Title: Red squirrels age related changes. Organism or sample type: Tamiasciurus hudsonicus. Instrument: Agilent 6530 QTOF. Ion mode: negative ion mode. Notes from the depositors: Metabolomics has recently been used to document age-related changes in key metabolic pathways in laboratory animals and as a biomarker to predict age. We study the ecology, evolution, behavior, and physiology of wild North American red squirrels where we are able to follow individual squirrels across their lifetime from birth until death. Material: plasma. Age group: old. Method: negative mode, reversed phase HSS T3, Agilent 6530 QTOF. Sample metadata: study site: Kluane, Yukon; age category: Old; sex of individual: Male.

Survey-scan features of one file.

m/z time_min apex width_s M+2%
158.978 0.51 2.7e4 3 16
226.965 0.52 1.6e4 3 16
362.941 0.53 1.8e4 3 19
656.886 0.55 9.0e4 3 4
724.874 0.55 7.7e4 3 4
792.862 0.55 6.4e4 3 4
860.849 0.55 4.6e4 2 -
928.836 0.55 3.4e4 2 -
996.824 0.55 2.3e4 2 -
758.869 0.55 1.9e4 2 -
826.856 0.55 1.9e4 2 -
894.844 0.55 1.8e4 2 -
962.831 0.55 1.3e4 2 -
690.881 0.55 1.1e4 2 -
902.831 0.55 1.1e4 2 -
834.843 0.55 1.0e4 2 -
766.856 0.55 1.0e4 2 -
112.986 0.56 3.0e5 4 -
248.961 0.56 2.0e5 3 2
316.948 0.56 1.9e5 3 -
452.924 0.56 1.5e5 3 3
384.936 0.56 1.4e5 3 3
588.899 0.56 1.4e5 3 4
520.911 0.56 1.4e5 3 4
180.973 0.56 7.1e4 4 1
604.872 0.56 1.9e4 2 -
536.884 0.56 1.7e4 3 -
672.860 0.56 1.7e4 2 11
740.848 0.56 1.6e4 2 -
468.897 0.56 1.5e4 3 -
808.836 0.56 1.3e4 2 -
876.828 0.56 1.0e4 2 -
868.835 0.56 1.0e4 2 -
510.881 0.56 2.3e4 2 -
646.856 0.56 1.7e4 2 29
102.957 0.57 6.7e4 3 -
238.931 0.57 5.6e4 2 -
306.919 0.57 5.3e4 2 -
296.890 0.57 3.9e4 2 -
374.907 0.57 3.3e4 2 -
442.894 0.57 2.6e4 2 -
298.887 0.57 2.5e4 2 -
364.877 0.57 2.2e4 2 -
104.954 0.57 2.2e4 3 -
308.916 0.57 2.0e4 3 -
240.929 0.57 1.7e4 3 -
170.944 0.57 1.6e4 3 -
366.874 0.57 1.5e4 2 -
376.904 0.57 1.1e4 2 -
286.861 0.58 3.2e4 2 -
288.858 0.58 3.1e4 2 -
228.902 0.58 2.6e4 2 -
230.899 0.58 1.6e4 2 -
344.820 0.58 1.0e4 2 -
278.830 0.59 3.1e4 2 -
276.832 0.59 2.6e4 2 -
280.826 0.59 1.5e4 2 -
218.874 0.59 1.5e4 2 -
346.817 0.59 1.2e4 2 -
119.908 0.62 1.5e4 2 -
229.050 0.66 1.1e4 3 -
191.056 0.68 2.6e5 4 -
133.014 0.69 1.6e5 3 -
371.120 0.69 2.5e4 4 -
144.030 0.69 2.2e4 3 -
199.037 0.69 1.6e4 4 -
293.057 0.69 1.3e4 4 -
435.045 0.69 1.3e4 4 -
119.035 0.69 1.1e4 13 -
163.059 0.70 1.0e4 3 -
105.019 0.71 2.4e4 4 -
242.051 0.71 1.8e4 4 -
268.801 0.71 1.4e4 5 -
188.056 0.71 1.1e4 3 -
145.014 0.71 1.3e5 3 -
101.025 0.71 2.2e4 3 -
202.973 0.71 1.6e4 3 -
87.009 0.71 1.5e4 4 -
197.808 0.72 4.7e4 6 -
195.811 0.72 3.7e4 7 -
134.010 0.72 2.7e4 3 -
199.804 0.72 2.3e4 6 20
279.039 0.73 2.1e4 10 35
175.025 0.73 1.8e4 3 -
306.058 0.73 1.1e4 4 -
270.960 0.75 1.3e4 4 -
147.030 0.78 1.4e4 4 -
146.983 0.84 4.8e4 3 33
258.997 0.84 1.2e4 3 -
126.999 0.86 1.3e4 12 -
208.974 0.86 1.1e4 3 -
145.015 0.92 4.4e4 6 -
146.983 0.94 2.6e4 13 -
243.061 0.94 1.3e4 5 -
281.044 0.95 1.0e4 4 -
313.051 0.97 1.0e4 10 -
201.038 0.98 1.1e5 9 -
188.055 0.98 1.4e4 4 -
89.025 0.99 1.0e6 5 1
179.056 0.99 7.9e4 5 -
189.041 0.99 5.5e4 4 -
187.043 0.99 4.1e4 8 -
186.044 0.99 1.2e4 8 -
125.001 1.00 2.6e4 9 -
205.037 1.00 1.1e4 4 -
136.992 1.00 1.0e4 5 -
209.011 1.01 4.2e4 6 6
115.004 1.01 3.4e4 4 -
167.021 1.01 6.0e4 6 -
147.027 1.01 1.2e4 5 -
191.020 1.05 9.9e4 5 -
208.974 1.06 1.0e4 5 -
135.031 1.11 4.1e4 11 -
137.035 1.20 1.2e4 20 -
128.035 1.22 1.2e5 5 -
372.105 1.22 1.1e4 6 6
115.003 1.26 1.3e4 5 -
151.026 1.29 3.0e4 7 -
180.066 1.34 9.7e4 6 1
424.136 1.34 1.7e4 4 5
117.019 1.35 1.2e5 6 -
279.039 1.35 1.0e5 8 32
209.012 1.37 2.5e4 5 -
243.062 1.39 2.2e4 6 -
289.067 1.39 1.5e4 6 -
189.040 1.41 2.8e4 6 -
147.029 1.45 1.2e4 6 -
160.998 1.46 1.1e4 12 -
130.050 1.46 1.4e4 8 -
161.044 1.48 3.0e4 14 -
160.841 1.49 1.2e4 64 -
162.838 1.51 1.2e4 64 -
171.027 1.52 1.6e4 14 -
103.040 1.54 4.4e4 10 1
229.069 1.54 2.1e4 10 -
117.019 1.54 1.6e4 5 -
130.087 1.62 9.0e4 10 -
198.074 1.62 1.3e4 7 -
215.035 1.62 3.0e4 12 33
263.043 1.62 1.3e4 13 36
147.065 1.62 1.0e4 7 -
129.060 1.72 7.0e4 10 -
267.074 1.87 2.2e5 6 2
303.050 1.87 4.1e4 6 34
535.155 1.87 2.3e4 4 7
335.061 1.87 1.7e4 7 4
325.032 1.88 1.0e4 8 31
160.044 1.92 1.2e4 8 -
142.050 1.95 1.2e4 5 -
142.050 2.22 1.3e4 5 3
207.076 2.24 1.4e4 9 -
115.040 2.35 9.2e4 13 -
216.981 2.49 1.6e4 9 8
232.976 2.51 1.1e4 15 -
215.033 2.52 1.2e4 9 -
293.054 2.52 1.4e4 5 -
222.030 2.53 1.1e4 9 -
351.132 2.56 2.1e4 7 -
164.072 2.57 3.8e5 7 1
232.059 2.57 3.0e4 9 2
683.266 2.57 2.0e4 6 10
564.193 2.57 1.3e4 7 -
131.035 2.57 2.6e4 6 -
188.986 2.58 1.1e5 7 6
203.002 2.58 1.2e4 8 -
117.055 2.59 1.5e4 8 -
236.096 2.84 1.3e4 9 -
136.991 2.89 3.1e4 5 5
161.081 3.02 1.0e4 9 -
117.056 3.07 2.7e4 11 -
172.991 3.14 1.2e4 6 -
180.016 3.22 3.9e4 9 10
132.049 3.22 1.9e4 8 9
218.103 3.38 6.9e4 9 -
117.056 3.61 5.9e4 7 -
145.051 3.67 1.9e5 8 1
411.163 3.67 1.4e4 5 5
203.083 3.68 3.8e5 6 34
407.173 3.68 9.9e4 5 75
429.155 3.68 2.9e4 6 74
239.059 3.68 2.8e4 7 71
261.041 3.69 1.6e4 9 61
271.070 3.70 1.6e4 10 42
181.050 3.92 6.3e4 7 1
254.081 3.95 3.3e4 5 34
218.104 3.96 2.3e4 4 -
285.062 4.10 1.1e5 10 3
190.054 4.18 1.0e4 8 8
258.992 4.32 4.7e4 18 -
269.067 4.35 1.1e4 10 -
197.043 4.46 1.3e4 10 -
129.056 4.47 2.6e5 9 1
242.997 4.71 4.3e4 14 6
197.043 4.87 1.2e4 11 -
129.056 4.88 3.6e5 9 1
245.011 4.88 1.2e4 10 -
330.096 4.90 1.4e4 7 4
178.051 4.93 5.7e5 6 1
357.109 4.93 3.3e4 5 5
379.092 4.93 2.2e4 5 -
338.893 4.93 1.6e4 6 84
214.027 4.93 1.4e4 6 39
246.038 4.93 1.7e4 8 2
137.024 5.17 1.4e4 6 -
273.007 5.23 2.5e4 13 7
137.037 5.46 2.8e4 5 -
205.024 5.46 1.7e4 6 -
966.001 5.47 7.8e4 2 3
119.036 5.47 5.8e4 2 -
955.971 5.47 3.5e4 2 32
131.071 5.66 3.7e4 5 -
212.979 5.75 5.4e4 7 -
168.989 5.76 3.7e4 8 -
192.067 5.77 1.7e5 6 1
260.054 5.77 1.2e4 6 -
250.071 5.83 1.1e4 6 4
159.066 5.87 3.0e4 5 -
165.019 5.90 3.2e4 6 -
299.077 6.42 1.5e4 11 -
231.077 6.44 1.7e4 5 -
361.131 6.49 2.2e4 5 -
131.071 6.55 1.6e4 6 -
249.088 6.60 3.8e4 5 3
165.055 6.66 2.9e4 5 -
345.134 6.74 2.8e4 5 4
283.083 6.83 1.8e4 6 3
163.040 7.04 2.9e4 5 -
165.055 7.24 4.0e4 6 -
172.098 7.34 4.5e4 5 1
345.135 7.55 7.8e4 4 3
165.032 7.64 1.1e4 7 3
206.082 7.88 3.0e4 5 -
295.082 8.00 2.9e4 5 -
245.093 8.09 2.5e4 5 3
112.986 8.15 1.5e4 222 -
137.024 8.40 3.0e4 8 -
173.082 8.45 1.1e5 5 2
195.063 8.45 1.1e4 5 -
507.974 8.64 1.4e4 7 -
691.278 8.65 2.1e6 5 12
345.135 8.65 1.5e6 6 3
713.260 8.65 2.1e5 6 11
239.144 8.65 1.0e4 6 -
691.504 8.66 1.6e5 3 -
381.111 8.66 1.3e5 7 34
505.976 8.68 1.5e4 7 -
816.141 8.68 1.4e4 7 68
413.122 8.70 3.8e4 9 5
403.093 8.71 1.1e4 6 -
311.093 8.81 2.4e4 5 -
415.138 9.06 1.8e4 5 -
347.151 9.07 2.3e5 5 4
695.307 9.07 3.7e4 3 11
383.127 9.07 3.1e4 5 34
369.119 9.55 1.1e4 5 -
245.150 9.81 2.6e4 8 -
217.108 9.87 1.8e4 5 3
145.087 10.33 1.5e4 6 -
203.128 10.65 1.2e4 5 -
179.035 10.66 2.5e4 5 -
473.146 10.71 3.6e4 5 5
187.098 10.95 5.4e5 5 1
209.079 10.95 3.2e4 6 2
397.184 10.95 1.9e4 4 -
231.124 11.11 1.0e4 5 -
203.128 11.24 1.3e4 6 -
171.102 11.27 2.3e4 9 -
173.118 11.57 1.0e4 5 -
243.124 11.58 1.7e4 5 -
525.235 11.65 1.1e4 5 -
553.230 11.66 2.0e4 5 7
345.156 11.71 3.1e4 6 4
243.123 11.73 1.4e4 5 -
509.239 11.76 1.2e4 5 23
159.102 11.93 1.4e4 5 -
345.155 11.94 1.8e4 6 -
389.125 12.07 2.3e4 5 3
157.087 12.26 1.5e4 9 -
527.250 12.29 2.4e4 5 8
199.097 12.33 1.1e4 5 -
345.156 12.62 4.7e4 5 4
511.256 12.71 1.0e4 5 -
507.223 12.78 1.2e4 5 -
345.156 12.79 1.5e4 6 -
511.255 12.86 2.2e4 5 8
345.156 12.94 1.0e4 5 -
511.255 13.11 3.8e4 5 7
201.113 13.17 3.5e4 5 -
209.094 13.17 1.1e4 8 -
385.187 13.18 1.9e4 5 10
159.102 13.29 4.2e4 6 1
513.271 13.67 1.4e4 6 7
236.078 13.85 2.6e4 18 11
407.208 14.03 4.1e4 5 8
397.179 14.03 2.8e4 6 36
493.245 14.12 2.9e4 5 7
349.202 14.16 1.7e4 7 -
359.172 14.30 1.7e4 5 5
451.198 14.69 1.1e4 5 7
511.255 14.84 1.7e4 5 -
511.255 15.02 1.4e4 5 -
215.129 15.09 4.2e4 5 2
229.144 15.22 5.5e4 5 2
453.213 15.50 1.3e4 5 6
227.129 15.71 1.9e4 5 3
453.213 15.76 2.9e4 5 6
514.284 15.77 1.0e4 9 14
253.144 15.93 1.4e4 5 -
453.213 15.96 2.8e4 5 6
242.176 16.00 2.4e4 5 2
307.061 16.04 6.2e4 24 -
185.118 16.06 6.6e4 5 2
308.065 16.08 1.3e4 24 -
469.209 16.08 1.8e4 5 5
511.255 16.19 1.7e4 5 -
497.275 16.20 1.1e4 5 7
427.197 16.22 1.0e4 6 -
491.302 16.36 1.6e4 5 8
549.236 16.38 2.4e4 5 8
455.230 16.51 1.5e5 5 5
275.166 16.57 1.4e4 5 -
239.129 16.75 1.1e4 5 -
637.360 16.83 1.1e4 5 14
333.207 16.90 1.7e4 5 -
455.229 16.92 1.3e4 5 7
329.233 16.95 5.0e4 4 3
343.177 17.00 1.0e5 5 4
329.177 17.04 1.2e4 3 -
301.202 17.23 2.6e4 5 3
329.233 17.34 1.7e4 10 -
187.134 17.50 5.2e4 5 2
194.082 17.53 5.3e4 6 -
293.176 17.58 2.1e4 5 3
287.223 17.63 3.5e4 5 3
495.261 17.73 2.3e4 5 8
559.219 17.94 1.2e4 5 9
551.323 18.02 1.6e4 5 8
541.334 18.03 1.5e4 4 -
243.160 18.14 1.6e4 5 -
331.192 18.25 1.3e4 5 -
333.207 18.29 1.0e4 6 -
582.272 18.53 2.8e4 12 11
333.207 18.55 1.2e4 5 -
514.286 18.56 9.1e5 9 9
972.476 18.58 1.1e4 5 25
435.204 18.59 3.9e5 5 4
871.413 18.59 2.9e4 4 15
471.180 18.59 1.9e4 5 37
503.190 18.59 1.7e4 6 8
333.193 18.76 1.7e4 5 -
475.285 18.76 1.2e4 5 12
475.285 18.87 1.2e4 5 12
578.354 18.99 1.6e4 5 9
475.285 19.03 1.4e4 5 11
541.339 19.08 2.9e4 4 8
371.208 19.11 1.4e4 5 -
371.207 19.29 2.9e4 5 5
416.302 19.39 1.3e4 6 5
437.219 19.43 3.0e5 5 4
505.205 19.43 1.8e4 5 7
875.443 19.43 1.6e4 4 16
473.195 19.43 1.4e4 5 36
315.196 19.46 1.4e4 5 4
333.207 19.49 1.9e4 5 -
335.223 19.59 1.1e4 5 -
411.203 19.68 1.1e4 5 -
525.345 19.69 1.2e5 4 6
515.316 19.69 3.0e4 5 37
311.222 19.72 1.3e4 5 -
604.327 19.74 2.0e4 5 13
347.208 19.79 6.0e4 5 -
411.203 19.81 3.2e4 5 5
313.238 19.84 1.1e4 6 -
239.165 19.86 1.2e4 4 -
604.328 19.88 1.9e4 5 -
621.365 19.96 1.1e4 5 12
347.208 20.02 9.3e4 5 4
827.553 20.02 1.5e4 4 17
525.345 20.03 7.0e5 5 6
515.316 20.03 1.4e5 5 36
995.660 20.03 4.5e4 4 52
498.290 20.19 6.8e4 11 9
277.144 20.23 3.1e4 5 3
311.223 20.24 4.4e4 5 -
611.381 20.34 1.6e4 5 9
313.239 20.39 5.3e4 4 3
385.224 20.42 1.7e5 5 4
453.211 20.42 1.1e4 5 -
271.191 20.43 1.2e4 5 4
221.154 20.45 1.4e4 5 -
397.224 20.53 1.6e5 5 4
465.211 20.53 1.2e4 5 6
498.290 20.62 1.7e4 13 10
335.222 20.68 2.8e4 5 5
293.211 20.70 1.8e4 4 -
373.224 20.80 4.8e4 5 4
315.254 20.88 4.5e4 4 4
493.281 20.93 1.1e4 6 9
112.986 20.95 1.9e4 746 -
445.296 20.96 1.9e4 4 -
